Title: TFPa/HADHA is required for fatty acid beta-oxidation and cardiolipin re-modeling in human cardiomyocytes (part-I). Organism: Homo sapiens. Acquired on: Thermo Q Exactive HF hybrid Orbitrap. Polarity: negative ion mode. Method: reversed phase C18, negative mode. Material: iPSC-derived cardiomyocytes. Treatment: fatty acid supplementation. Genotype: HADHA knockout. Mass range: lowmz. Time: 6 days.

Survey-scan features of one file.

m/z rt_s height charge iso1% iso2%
396.3928 342 1.7e6 1 17 -
395.3894 343 6.3e6 - - -
870.6244 344 2.5e6 1 48 14
776.5611 345 6.3e6 1 48 8
804.6137 345 4.7e6 1 48 15
790.5978 345 1.5e6 1 54 -
674.5137 346 6.1e6 1 44 11
586.4979 349 5.3e6 1 36 28
610.5421 349 2.4e7 1 42 9
596.5266 349 2.1e7 1 41 9
550.5205 349 1.9e6 1 34 8
710.5043 349 1.4e6 1 49 15
613.5166 350 7.6e6 1 37 9
700.5296 350 2.4e7 1 45 12
768.5558 350 6.2e6 1 47 13
100.9324 352 2.1e6 - - -
750.5453 352 7.0e7 1 47 12
726.5455 354 1.2e7 1 46 11
776.5611 354 8.2e6 1 50 14
817.6457 355 2.7e6 1 57 16
609.5580 355 1.0e6 1 34 -
595.5428 356 9.7e5 1 30 -
820.6089 358 4.9e6 1 51 14
806.5930 358 1.8e6 1 49 15
869.6767 360 1.3e6 1 57 15
794.5718 362 5.6e6 1 50 15
768.5560 363 2.3e7 1 49 13
846.6243 363 1.0e7 1 51 16
832.6089 363 2.8e6 1 48 17
609.5580 363 2.6e6 1 38 8
595.5426 363 1.5e6 1 33 9
239.0594 365 1.1e6 - - -
675.5212 365 1.9e6 1 48 11
409.4052 365 1.6e6 1 31 6
718.5403 366 7.5e6 1 45 11
661.5057 366 1.1e6 1 46 10
601.5169 368 1.9e6 - - -
624.5577 370 3.6e7 1 42 10
744.5561 370 3.5e7 1 47 12
610.5421 370 3.1e7 1 42 9
752.5609 370 2.1e7 1 50 13
627.5324 370 7.2e6 1 37 11
600.5135 370 4.8e6 - - -
564.5358 370 2.7e6 1 41 11
724.5201 370 1.6e6 1 42 14
602.5103 370 1.6e6 - - -
701.5370 370 1.5e6 1 48 11
687.5210 370 1.1e6 1 48 -
100.9323 371 1.9e6 - - -
491.3597 371 3.1e6 1 37 8
608.5633 371 1.8e6 1 47 -
594.5472 371 1.6e6 1 47 13
449.3126 371 1.5e6 1 28 9
344.1354 371 1.0e6 - - -
770.5716 372 2.3e6 1 49 14
100.9323 373 2.0e6 - - -
637.5056 375 1.2e6 1 43 11
158.9745 375 3.9e6 - - -
100.9323 375 2.6e6 - - -
651.5213 375 2.6e6 1 43 9
754.5748 377 1.3e6 1 57 13
677.5369 377 1.7e6 - - -
778.5768 379 1.1e7 1 50 15
663.5215 379 1.2e6 1 47 13
752.5611 381 9.0e6 1 49 -
806.6294 381 1.3e6 1 38 11
609.5581 383 2.4e7 1 40 9
623.5738 384 2.2e7 1 41 9
626.5484 384 1.0e7 1 39 8
599.5296 384 6.6e6 1 41 32
723.5360 384 3.0e6 1 59 21
563.5524 384 2.1e6 1 40 9
702.5453 385 4.4e6 - - -
127.0001 385 1.1e6 - - -
703.5485 387 2.2e6 - - -
728.5612 388 1.4e7 1 43 12
423.4210 388 6.3e6 1 28 5
100.9324 388 2.5e6 - - -
100.9323 390 2.1e6 - - -
796.5874 391 6.0e6 1 51 13
871.6925 395 1.4e7 1 55 15
845.6767 395 5.9e6 1 54 14
857.6768 395 4.9e6 1 56 17
754.5768 395 2.7e6 1 47 14
831.6614 395 2.4e6 1 45 15
100.9323 395 1.5e6 - - -
239.0594 395 1.0e6 - - -
529.4628 397 2.6e7 1 39 8
627.5213 402 2.6e6 1 42 10
127.0001 403 1.3e6 1 3 -
623.5739 404 1.2e6 1 44 10
637.5896 404 1.1e6 1 40 11
653.5370 406 6.9e6 1 42 11
639.5212 406 2.6e6 1 43 10
679.5083 406 1.1e6 1 45 43
689.5370 406 3.8e6 1 49 14
146.9649 406 1.1e6 - - -
703.5528 406 7.2e6 1 46 13
100.9323 406 3.6e6 - - -
772.5873 406 1.2e6 1 47 12
